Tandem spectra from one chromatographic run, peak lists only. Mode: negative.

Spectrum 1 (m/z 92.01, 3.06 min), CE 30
strong (>30%): 65.0136
medium (5-30%): 55.5695

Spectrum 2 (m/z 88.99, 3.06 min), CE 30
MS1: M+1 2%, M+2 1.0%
strong (>30%): 60.9924 88.9877

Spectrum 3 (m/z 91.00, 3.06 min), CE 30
strong (>30%): 59.9407 62.9967 66.4627 73.6440

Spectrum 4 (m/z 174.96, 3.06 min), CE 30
strong (>30%): 146.9613
medium (5-30%): 118.9663 174.9560

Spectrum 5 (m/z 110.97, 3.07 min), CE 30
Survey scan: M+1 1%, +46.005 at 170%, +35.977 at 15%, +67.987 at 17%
strong (>30%): 67.0183 68.0135 79.9958 83.0133

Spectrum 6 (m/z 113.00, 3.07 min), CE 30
strong (>30%): 68.9951
medium (5-30%): 84.9902
weak (<5%): 112.9994

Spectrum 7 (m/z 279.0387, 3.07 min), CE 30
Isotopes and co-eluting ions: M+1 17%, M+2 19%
strong (>30%): 55.0616 75.9603 78.9585 99.9549 222.8844 243.0630 272.1122

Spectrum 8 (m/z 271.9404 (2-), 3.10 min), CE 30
strong (>30%): 78.9584 111.0196 204.9031
medium (5-30%): 79.2170 132.5341 138.6641 175.9646 176.9075 186.7524 198.7986 201.7757 300.8207 353.8928

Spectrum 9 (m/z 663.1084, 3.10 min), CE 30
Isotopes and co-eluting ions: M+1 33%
strong (>30%): 78.9585 134.0471 158.9260 328.0455 408.0128 426.0214
medium (5-30%): 272.9576 278.9107 346.0538 409.0156 615.1350

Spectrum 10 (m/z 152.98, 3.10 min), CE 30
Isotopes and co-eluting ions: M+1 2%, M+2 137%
strong (>30%): 108.9887
medium (5-30%): 64.9982 108.9686 152.9777
weak (<5%): 98.9842

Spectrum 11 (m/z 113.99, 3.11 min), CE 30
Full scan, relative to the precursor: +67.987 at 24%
strong (>30%): 68.9951
weak (<5%): 69.9984 84.9904

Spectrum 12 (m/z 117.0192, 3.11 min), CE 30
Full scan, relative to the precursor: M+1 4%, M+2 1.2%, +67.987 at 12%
strong (>30%): 73.0288
medium (5-30%): 99.0085 117.0195
weak (<5%): 74.0322

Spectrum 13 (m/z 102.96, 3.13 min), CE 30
strong (>30%): 59.0132 74.9613
medium (5-30%): 63.9919 71.0037 75.0082 92.1037 102.9575

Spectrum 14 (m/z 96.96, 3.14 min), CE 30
strong (>30%): 78.9585 96.9598

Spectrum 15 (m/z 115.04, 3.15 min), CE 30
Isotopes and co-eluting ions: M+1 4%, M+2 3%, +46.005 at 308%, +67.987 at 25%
strong (>30%): 68.9948 71.0131 115.0401
medium (5-30%): 91.0138

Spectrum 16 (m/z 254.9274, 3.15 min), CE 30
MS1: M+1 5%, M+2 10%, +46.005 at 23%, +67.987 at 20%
strong (>30%): 186.9407 200.9104
medium (5-30%): 78.9584 90.0024 112.9853 115.8358 133.8795 166.1807

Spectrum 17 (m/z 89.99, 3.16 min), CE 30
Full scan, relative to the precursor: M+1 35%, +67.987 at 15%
strong (>30%): 60.9925
weak (<5%): 61.9957 89.9913

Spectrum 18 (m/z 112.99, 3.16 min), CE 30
strong (>30%): 68.9951
medium (5-30%): 84.9902

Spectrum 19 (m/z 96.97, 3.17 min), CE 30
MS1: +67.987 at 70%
strong (>30%): 78.9585
medium (5-30%): 96.9694

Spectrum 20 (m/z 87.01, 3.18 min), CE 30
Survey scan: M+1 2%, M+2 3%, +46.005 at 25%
strong (>30%): 87.0083
medium (5-30%): 59.0130
weak (<5%): 59.9843 72.9922

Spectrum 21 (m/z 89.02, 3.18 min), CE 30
strong (>30%): 60.9925
medium (5-30%): 89.0239

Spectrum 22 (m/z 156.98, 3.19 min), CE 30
strong (>30%): 84.9902 88.9877
medium (5-30%): 60.9924 89.0239

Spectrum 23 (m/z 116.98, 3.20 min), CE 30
strong (>30%): 73.0288
medium (5-30%): 99.0085
weak (<5%): 60.9925 74.0323 116.9830

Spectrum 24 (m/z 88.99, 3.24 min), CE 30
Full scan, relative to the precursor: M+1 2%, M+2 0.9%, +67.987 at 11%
strong (>30%): 60.9924 88.9877

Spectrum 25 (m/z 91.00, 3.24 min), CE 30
strong (>30%): 62.9965 65.0621

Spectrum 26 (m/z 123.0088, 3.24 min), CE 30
strong (>30%): 95.0133 123.0087
medium (5-30%): 79.0297 94.9807

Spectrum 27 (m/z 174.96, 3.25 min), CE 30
strong (>30%): 146.9613
medium (5-30%): 118.9664 157.0142 174.9561
weak (<5%): 147.9651

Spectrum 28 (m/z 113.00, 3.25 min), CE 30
strong (>30%): 68.9950
medium (5-30%): 112.9994
weak (<5%): 84.9902

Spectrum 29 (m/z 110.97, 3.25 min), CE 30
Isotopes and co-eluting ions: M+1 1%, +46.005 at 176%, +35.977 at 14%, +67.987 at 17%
strong (>30%): 50.9349 53.9243 55.0179 64.9468 66.9969 67.0184 68.0143 68.0248 98.0366 105.9474

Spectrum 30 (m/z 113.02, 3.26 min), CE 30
strong (>30%): 68.9950
medium (5-30%): 84.9904

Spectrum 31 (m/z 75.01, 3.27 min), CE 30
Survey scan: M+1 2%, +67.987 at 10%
strong (>30%): 75.0082
weak (<5%): 68.9814 72.9924

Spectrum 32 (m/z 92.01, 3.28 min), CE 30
strong (>30%): 65.0137
medium (5-30%): 50.3629 63.8601 66.2593 69.7336 74.1777

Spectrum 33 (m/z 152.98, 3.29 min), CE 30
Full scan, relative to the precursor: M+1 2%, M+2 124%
strong (>30%): 108.9887
medium (5-30%): 64.9982 98.9838 108.9683 152.9779

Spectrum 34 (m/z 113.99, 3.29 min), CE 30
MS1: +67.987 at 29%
strong (>30%): 68.9951
weak (<5%): 84.9903

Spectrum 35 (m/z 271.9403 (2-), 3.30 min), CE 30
strong (>30%): 78.9584 111.0197 204.9016
medium (5-30%): 65.2927 67.5303 74.1099 86.8682 112.0232 116.1593 116.9038 127.3885 142.5498 158.9516 176.9072 203.9066 228.5033 352.8910 428.1678

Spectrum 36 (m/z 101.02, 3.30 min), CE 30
strong (>30%): 57.0338 72.9924
medium (5-30%): 73.0288

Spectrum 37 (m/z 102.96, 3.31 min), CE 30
strong (>30%): 59.0132
medium (5-30%): 74.0238 74.9611 92.1095

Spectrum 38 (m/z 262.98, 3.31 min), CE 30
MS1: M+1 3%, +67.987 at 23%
strong (>30%): 151.0016 172.9401
medium (5-30%): 92.1104 111.0087 118.9664 144.9463 176.9808 194.9909 208.9176
weak (<5%): 61.0351 85.0336 126.9796 193.0111 218.9894

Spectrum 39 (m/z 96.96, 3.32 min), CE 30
strong (>30%): 78.9585 96.9599

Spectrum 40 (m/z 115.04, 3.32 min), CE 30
strong (>30%): 68.9950 69.9983 71.0131
medium (5-30%): 86.0538 98.0245 100.0804 115.0399

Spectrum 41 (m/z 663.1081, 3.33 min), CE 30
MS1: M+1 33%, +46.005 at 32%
strong (>30%): 78.9584 134.0473 158.9253 328.0449 408.0131 426.0210
medium (5-30%): 272.9573 329.0486 427.0260
weak (<5%): 52.9349 70.0316 70.9704 96.9693 220.0036 346.0580 354.0940 540.0486 603.8951 638.0463

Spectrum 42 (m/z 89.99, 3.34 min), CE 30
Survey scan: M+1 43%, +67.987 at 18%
strong (>30%): 60.9925
weak (<5%): 61.9957 89.9910

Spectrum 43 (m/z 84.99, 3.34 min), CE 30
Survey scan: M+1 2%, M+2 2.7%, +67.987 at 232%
strong (>30%): 51.9877 54.4212 63.3269

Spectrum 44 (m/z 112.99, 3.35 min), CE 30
strong (>30%): 68.9951
medium (5-30%): 84.9902

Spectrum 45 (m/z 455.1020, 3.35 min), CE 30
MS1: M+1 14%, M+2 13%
strong (>30%): 112.9855
medium (5-30%): 120.0720 123.0798 134.9151 202.9121 313.9433 377.6848

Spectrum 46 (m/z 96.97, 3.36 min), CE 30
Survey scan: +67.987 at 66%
strong (>30%): 78.9585
medium (5-30%): 96.9694

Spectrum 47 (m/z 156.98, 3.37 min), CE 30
strong (>30%): 84.9902 88.9877
medium (5-30%): 60.9924 89.0240
weak (<5%): 69.0339 85.0292

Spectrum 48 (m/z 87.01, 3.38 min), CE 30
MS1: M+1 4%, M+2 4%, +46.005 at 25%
strong (>30%): 87.0083
medium (5-30%): 59.0130
weak (<5%): 66.9929 72.9926

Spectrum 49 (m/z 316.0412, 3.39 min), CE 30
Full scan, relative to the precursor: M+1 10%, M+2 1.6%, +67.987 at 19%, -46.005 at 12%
strong (>30%): 112.9855 180.0667 202.0484
medium (5-30%): 180.9223 220.9240 248.0536 248.9088
weak (<5%): 178.9577 181.0691 202.9134 203.0518 220.0583

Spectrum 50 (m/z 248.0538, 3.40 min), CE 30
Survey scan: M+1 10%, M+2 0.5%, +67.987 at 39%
strong (>30%): 112.9855 180.0667
medium (5-30%): 163.0401 202.0483
weak (<5%): 119.0503 154.9735 180.9241 181.0703 192.9286 220.9237

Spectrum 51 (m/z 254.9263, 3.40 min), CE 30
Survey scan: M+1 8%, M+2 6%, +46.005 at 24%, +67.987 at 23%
strong (>30%): 78.9585 186.9418
medium (5-30%): 112.9849 124.9835 137.8866 158.9502 166.9636 200.9105 208.9356 237.8251

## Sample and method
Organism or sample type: Zea mays
MS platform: Thermo Q Exactive Orbitrap
Sample: material: Maize kernel; time: 16 days after pollination; method: negative mode; treatment: control temperature (normal day / normal night); chromatography: Reversed phase; ACE Excel 2 C18-PFP (100 x 2.1mm, 2um)
Project: 2014 Biotron Experiment Metabolites
